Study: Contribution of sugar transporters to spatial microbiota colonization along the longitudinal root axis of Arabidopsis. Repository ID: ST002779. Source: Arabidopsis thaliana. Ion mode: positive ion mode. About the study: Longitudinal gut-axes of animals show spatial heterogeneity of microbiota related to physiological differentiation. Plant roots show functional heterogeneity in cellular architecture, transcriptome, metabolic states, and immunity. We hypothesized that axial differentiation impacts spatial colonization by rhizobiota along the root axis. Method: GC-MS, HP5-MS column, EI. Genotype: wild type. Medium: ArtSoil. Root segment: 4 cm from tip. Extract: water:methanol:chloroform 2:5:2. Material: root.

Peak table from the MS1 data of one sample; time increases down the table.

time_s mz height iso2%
483 99.038 5.5e3 -
483 66.022 5.4e3 -
483 146.083 5.3e3 -
483 100.022 2.7e3 -
483 151.047 2.5e3 -
483 233.103 2.8e3 -
484 86.043 5.8e3 -
484 155.044 4.5e3 -
485 110.022 6.2e3 -
488 248.080 3.0e3 11
489 180.085 1.6e4 5
489 106.066 1.2e4 -
489 131.089 9.7e3 -
489 117.074 1.4e4 -
489 116.066 6.8e3 -
489 101.043 5.2e3 -
489 100.076 6.0e3 -
489 89.043 4.7e3 -
490 127.061 2.7e3 -
491 193.069 2.7e3 -
492 194.078 6.5e3 -
492 193.071 3.0e3 -
492 107.023 3.0e3 -
492 110.023 1.7e4 -
492 336.049 8.6e3 -
492 241.050 4.3e3 16
492 211.005 2.6e3 -
494 71.086 2.6e3 -
497 190.173 4.6e3 -
497 91.055 3.2e3 -
499 132.085 2.1e4 -
499 144.050 3.7e3 -
499 130.033 2.8e3 -
499 85.102 4.2e3 -
500 71.086 3.8e3 -
500 67.055 2.7e3 -
500 117.039 1.8e4 -
500 201.133 1.7e4 6
500 129.038 6.2e3 -
500 131.048 6.0e3 -
502 228.068 6.4e3 -
502 110.023 3.6e3 -
503 131.088 6.3e3 -
503 103.021 2.7e3 -
505 131.087 3.6e3 -
505 143.089 2.5e3 -
506 86.043 1.3e4 6
506 100.059 1.2e4 -
506 133.050 6.0e3 -
506 262.151 3.8e3 -
506 110.023 3.1e3 -
507 259.083 3.7e3 -
510 158.138 7.6e3 -
511 71.086 1.1e4 -
511 85.102 6.5e3 -
511 70.078 2.9e3 -
511 69.070 2.6e3 -
512 219.248 3.0e3 -
512 116.066 2.1e4 -
512 113.038 1.9e4 -
512 318.098 1.8e4 -
512 130.075 1.7e4 -
512 60.033 1.6e4 -
512 91.055 1.3e4 -
512 174.092 1.0e4 -
512 78.029 9.6e3 -
512 128.067 9.1e3 -
512 263.135 8.0e3 -
512 164.065 7.6e3 -
512 101.997 7.1e3 -
512 87.026 6.5e3 -
512 104.000 5.9e3 -
512 162.056 5.8e3 -
512 121.987 5.5e3 -
512 306.962 5.3e3 -
512 99.027 4.7e3 -
512 88.035 4.2e3 -
512 143.043 3.8e3 -
512 173.083 3.2e3 -
512 96.007 2.6e3 -
512 236.968 2.4e3 -
512 228.041 2.2e4 -
512 71.032 2.1e4 -
512 76.031 2.1e4 -
512 106.971 2.0e4 -
512 70.025 2.0e4 -
512 122.971 1.9e4 -
512 85.048 1.9e4 -
512 145.053 1.7e4 -
512 223.082 1.5e4 -
512 87.063 1.5e4 -
512 239.071 1.3e4 -
512 373.096 1.3e4 22
512 120.000 1.2e4 -
512 133.261 1.2e4 -
512 177.989 1.1e4 -
512 103.973 1.1e4 -
512 229.036 1.0e4 -
512 175.008 9.9e3 -
512 86.975 9.3e3 -
512 100.999 8.6e3 -
512 90.945 8.5e3 -
512 165.972 8.3e3 -
512 175.984 8.3e3 -
512 137.978 8.0e3 -
512 160.990 7.9e3 -
512 66.022 7.9e3 -
512 107.015 7.8e3 -
512 287.044 7.3e3 -
512 138.986 7.1e3 -
512 163.972 6.8e3 -
512 251.989 6.8e3 -
512 154.991 6.8e3 -
512 308.963 6.3e3 -
512 238.981 5.8e3 -
512 297.061 5.4e3 -
512 108.957 4.9e3 -
512 214.003 4.6e3 -
512 106.017 4.6e3 -
512 105.982 4.6e3 -
512 237.056 4.3e3 -
512 143.046 4.3e3 -
512 311.074 4.0e3 -
512 241.054 3.8e3 -
512 158.977 3.6e3 -
512 62.013 3.3e3 -
512 314.646 3.0e3 -
512 73.395 2.9e3 -
512 83.033 2.8e3 -
512 86.048 2.8e3 -
512 319.919 2.7e3 -
512 88.061 2.5e3 -
512 359.047 2.5e3 -
512 148.176 1.1e4 -
512 179.976 9.0e3 -
512 306.373 4.3e3 -
512 198.978 3.6e3 -
512 154.012 2.8e3 -
512 326.971 2.9e3 -
515 175.062 3.4e3 -
516 71.086 2.8e3 -
517 181.010 1.4e4 -
517 136.984 3.3e3 -
517 164.982 3.1e3 -
518 154.995 1.2e4 5
518 163.000 6.4e3 -
519 228.068 3.6e3 -
520 183.050 3.1e3 -
521 429.093 3.6e3 -
521 341.021 6.6e3 24
521 231.090 4.9e3 -
522 180.050 1.9e4 5
522 136.059 1.2e4 4
522 106.030 5.6e3 -
524 130.070 1.4e4 -
524 132.051 3.0e3 -
525 117.074 8.5e3 -
525 219.113 6.9e3 -
525 131.043 6.0e3 -
525 158.137 5.0e3 -
525 146.100 3.8e3 -
526 71.086 2.6e3 -
527 142.106 2.8e3 -
528 343.020 3.8e3 -
529 69.071 2.9e3 -
529 131.037 5.4e3 -
534 248.134 1.8e4 -
534 86.043 1.3e4 -
534 276.129 6.6e3 13
534 133.049 5.9e3 -
534 100.058 5.7e3 -
534 249.134 5.2e3 -
534 69.070 2.9e3 -
534 172.058 6.7e3 -
534 150.056 3.1e3 -
535 247.085 1.6e4 -
535 129.039 6.1e3 -
535 61.012 3.2e3 -
535 173.064 2.6e3 -
538 345.019 1.7e4 6
538 433.091 1.5e4 -
538 250.975 1.3e4 -
538 294.945 8.3e3 -
538 208.035 5.3e3 -
538 117.023 4.8e3 -
538 339.018 3.8e3 -
538 209.030 3.6e3 -
538 192.004 3.0e3 -
538 281.054 2.9e3 -
538 263.007 2.7e3 -
538 296.949 2.5e3 -
538 310.975 1.8e4 23
538 191.004 1.3e4 -
538 413.063 1.1e4 -
538 267.003 1.0e4 -
538 248.992 9.4e3 -
538 131.038 8.6e3 -
538 294.944 8.3e3 -
538 359.033 7.8e3 24
538 133.047 6.3e3 -
538 397.030 5.2e3 -
538 323.010 5.1e3 -
538 193.002 5.1e3 -
538 328.986 4.4e3 -
538 236.957 4.3e3 -
538 222.941 4.3e3 -
538 339.014 4.0e3 -
538 308.967 3.9e3 -
538 381.000 3.6e3 -
538 205.019 3.6e3 -
538 399.041 3.3e3 22
538 268.003 3.3e3 -
538 268.995 2.7e3 -
538 176.988 2.5e3 -
540 69.070 3.2e3 -
540 64.013 2.7e3 -
540 224.110 1.6e4 -
540 90.036 1.1e4 -
540 60.026 7.9e3 -
540 132.064 6.5e3 -
540 118.050 3.0e3 -
540 150.055 2.9e3 -
540 204.103 2.8e3 -
541 134.045 2.2e4 -
541 184.042 2.2e4 5
541 112.056 1.7e4 -
541 110.023 1.0e4 -
541 267.116 8.8e3 7
541 108.027 5.9e3 -
541 71.086 5.7e3 -
541 223.101 5.2e3 -
541 130.069 4.8e3 -
541 85.102 4.0e3 -
541 185.113 3.7e3 -
541 63.008 3.7e3 -
541 84.045 3.1e3 -
541 83.073 2.9e3 -
541 120.064 2.7e3 -
541 72.040 2.5e3 -
541 223.104 4.3e3 -
542 180.050 3.1e3 -
548 186.057 3.2e3 -
549 227.085 1.5e4 -
549 100.058 4.2e3 -
549 202.074 3.4e3 -
549 117.038 9.0e3 15
549 102.051 7.0e3 -
549 103.057 7.0e3 -
549 131.037 6.9e3 -
550 205.109 1.0e4 11
550 133.048 8.6e3 -
550 133.015 7.9e3 -
550 307.124 7.7e3 -
550 101.042 3.6e3 -
550 89.042 2.5e3 -
551 341.020 3.7e3 30
551 130.069 3.5e3 -
552 134.044 1.2e4 5
552 86.043 3.3e3 -
552 184.042 1.7e4 -
552 285.108 8.7e3 7
552 174.114 2.9e3 -
554 241.084 7.8e3 -
554 255.100 5.0e3 -
554 99.027 4.2e3 -
554 256.105 3.2e3 -
555 143.055 3.8e3 -
556 341.021 3.3e3 21
560 221.087 1.7e4 12
560 267.002 8.5e3 21
560 444.146 4.0e3 -
560 281.054 9.9e3 16
560 443.146 8.2e3 -
560 355.074 7.8e3 28
560 217.109 3.1e3 -
563 74.048 4.8e3 -
563 129.039 1.7e4 -
563 131.052 1.1e4 -
563 61.012 4.1e3 -
563 132.060 3.8e3 -
563 82.078 3.4e3 -
563 109.103 2.3e4 -
563 129.129 2.0e4 -
563 111.118 1.8e4 -
563 72.057 1.7e4 -
563 83.086 8.5e3 -
563 81.071 7.7e3 -
563 95.087 7.2e3 -
563 67.055 7.0e3 -
563 113.098 5.8e3 -
563 84.094 4.7e3 -
563 71.050 1.0e4 -
563 71.085 5.6e3 -
563 110.109 5.4e3 -
563 85.101 3.7e3 -
563 96.093 3.0e3 -
565 87.045 4.3e3 -
565 207.035 1.1e4 14
565 192.984 3.1e3 29
565 241.085 3.0e3 -
566 343.023 5.0e3 -
568 61.012 3.0e3 -
569 132.084 1.1e4 -
569 306.140 9.3e3 14
569 131.037 8.0e3 -
569 216.089 7.4e3 -
569 114.075 4.3e3 -
569 132.034 4.3e3 -
569 100.022 4.0e3 -
569 190.090 3.9e3 -
569 103.020 2.8e3 -
569 144.051 2.8e3 -
569 221.094 2.7e3 -
569 278.145 1.7e4 12
569 189.089 9.8e3 -
569 117.044 5.4e3 -
569 101.061 4.0e3 -
569 163.098 3.0e3 -
569 103.057 2.5e3 -
569 72.040 2.4e3 -
571 156.122 7.6e3 6
571 221.087 3.1e3 -
575 141.086 1.2e4 -
581 240.089 2.5e3 -
581 267.003 2.6e3 -
581 221.086 6.5e3 -
581 281.055 3.3e3 -
581 143.090 3.2e3 -
581 233.140 2.6e3 -
582 117.074 9.2e3 -
582 306.152 7.6e3 15
582 234.115 3.2e3 -
586 128.091 1.4e4 -
586 130.070 1.1e4 -
586 202.110 1.1e4 -
586 293.157 9.5e3 8
586 129.065 9.2e3 -
586 203.091 8.2e3 -
586 320.156 7.0e3 14
586 132.037 6.0e3 -
586 133.041 5.7e3 -
586 118.075 3.3e3 -
586 204.094 2.7e3 -
586 72.040 2.6e3 -
587 100.059 1.1e4 -
587 131.045 8.1e3 -
587 86.043 7.5e3 -
587 114.072 3.0e3 -
587 230.105 2.4e3 -
587 71.086 9.7e3 -
587 85.102 6.9e3 -
587 69.070 3.3e3 -
588 142.106 4.3e3 -
589 174.096 2.9e3 -
592 191.093 2.2e4 8
592 157.106 5.4e3 -
592 147.175 4.1e3 -
592 267.002 2.0e4 19
592 355.073 1.8e4 24
592 148.068 1.4e4 -
592 149.056 1.2e4 -
592 261.099 3.3e3 -
593 443.144 1.0e4 33
593 207.036 3.5e3 -
593 339.043 3.0e3 -
593 129.072 3.0e3 -
600 78.029 6.1e3 -
601 103.057 4.1e3 -
603 235.102 9.6e3 -
603 166.106 2.5e3 -
603 236.109 8.3e3 -
603 136.039 3.8e3 -
603 293.132 3.8e3 -
603 184.042 3.6e3 -
603 144.065 2.9e3 -
605 373.093 1.6e4 16
605 299.074 2.6e3 23
605 130.035 2.2e4 -
605 116.090 1.6e4 -
605 117.038 9.8e3 -
605 74.048 8.9e3 -
605 245.069 6.9e3 -
605 131.038 6.1e3 -
605 61.012 4.1e3 -
605 100.058 3.6e3 -
605 144.049 3.0e3 -
605 117.088 2.8e3 -
605 70.029 2.7e3 -
606 234.101 4.7e3 -
606 144.052 2.7e3 -
607 130.067 3.4e3 -
607 218.105 2.7e3 -
608 127.025 2.5e3 -
608 211.004 2.9e3 -
609 184.041 3.9e3 -
609 228.068 1.3e4 -
609 110.022 3.9e3 -
609 217.108 3.7e3 -
609 130.064 2.7e3 -
610 290.144 2.7e3 -
